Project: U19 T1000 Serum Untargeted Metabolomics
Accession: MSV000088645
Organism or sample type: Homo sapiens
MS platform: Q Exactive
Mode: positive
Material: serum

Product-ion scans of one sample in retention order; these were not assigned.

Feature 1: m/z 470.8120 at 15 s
mz: [62.982, 80.948, 82.945, 90.977, 96.922, 120.003, 134.019, 160.034, 162.050, 162.998, 164.030, 164.930, 169.986, 176.030, 177.025, 177.061, 180.006, 181.009, 191.041, 191.077, 196.865, 216.923, 218.920, 234.982, 247.043, 285.903, 296.072, 372.750]
intensity: [0.10, 1.00, 0.47, 0.06, 0.07, 0.53, 0.12, 0.08, 0.05, 0.04, 0.11, 0.04, 0.42, 0.04, 0.48, 0.29, 0.10, 0.21, 0.11, 0.07, 0.04, 0.10, 0.06, 0.11, 0.06, 0.04, 0.05, 0.04]

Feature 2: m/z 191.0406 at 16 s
mz: [62.982, 80.948, 82.945, 88.022, 132.890, 132.988, 133.065, 134.019, 135.003, 146.027, 173.030, 174.014, 174.034, 174.149, 174.998, 191.041]
intensity: [0.07, 0.07, 0.01, 0.01, 0.01, 0.04, 0.01, 0.07, 0.10, 0.01, 0.21, 0.02, 0.01, 0.01, 0.01, 1.00]

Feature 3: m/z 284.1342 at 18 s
mz: [80.948, 82.945, 90.977, 148.965, 158.964, 160.035, 163.975, 164.921, 164.930, 169.986, 216.923, 226.045]
intensity: [1.00, 0.03, 0.19, 0.04, 0.05, 0.02, 0.05, 0.18, 0.04, 0.24, 0.04, 0.05]

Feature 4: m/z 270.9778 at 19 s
mz: [62.982, 80.948, 82.945, 96.922, 104.992, 116.993, 135.003, 136.007, 165.013, 203.053, 212.975, 213.000, 214.007, 234.982]
intensity: [0.03, 0.95, 0.19, 0.05, 0.10, 0.03, 1.00, 0.04, 0.02, 0.02, 0.04, 0.11, 0.03, 0.19]

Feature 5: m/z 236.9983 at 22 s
mz: [62.982, 80.948, 82.945, 86.097, 90.977, 97.029, 103.013, 104.993, 115.039, 118.972, 131.008, 132.988, 133.991, 135.003, 135.045, 147.003, 156.988, 157.014, 169.986, 176.066, 177.025, 177.062, 177.070, 196.974, 202.072, 218.988, 220.083, 236.998]
intensity: [0.13, 0.11, 0.06, 0.02, 0.14, 0.03, 0.23, 0.02, 0.03, 0.02, 0.05, 1.00, 0.03, 0.03, 0.02, 0.08, 0.05, 0.02, 0.09, 0.76, 0.03, 0.04, 0.13, 0.02, 0.03, 0.04, 0.03, 0.29]

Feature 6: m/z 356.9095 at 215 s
mz: [81.089, 90.977, 108.870, 127.874, 215.749, 220.777, 220.934, 281.335, 288.921, 314.924, 328.939]
intensity: [0.03, 1.00, 0.03, 0.04, 0.04, 0.04, 0.51, 0.03, 0.19, 0.04, 0.04]

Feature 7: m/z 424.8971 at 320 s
mz: [65.893, 80.948, 89.060, 90.977, 98.855, 220.935, 288.922]
intensity: [0.03, 0.04, 0.05, 1.00, 0.03, 0.54, 0.31]

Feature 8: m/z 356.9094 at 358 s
mz: [80.948, 82.945, 87.981, 90.977, 133.066, 153.034, 220.935, 225.233, 270.918, 288.922, 339.387]
intensity: [0.05, 0.03, 0.03, 1.00, 0.04, 0.03, 0.46, 0.03, 0.03, 0.19, 0.03]

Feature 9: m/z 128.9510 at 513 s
mz: [77.999, 86.007, 87.004, 87.055, 88.953, 96.009, 111.969, 113.964]
intensity: [0.17, 0.07, 1.00, 0.04, 0.08, 0.11, 0.04, 0.54]
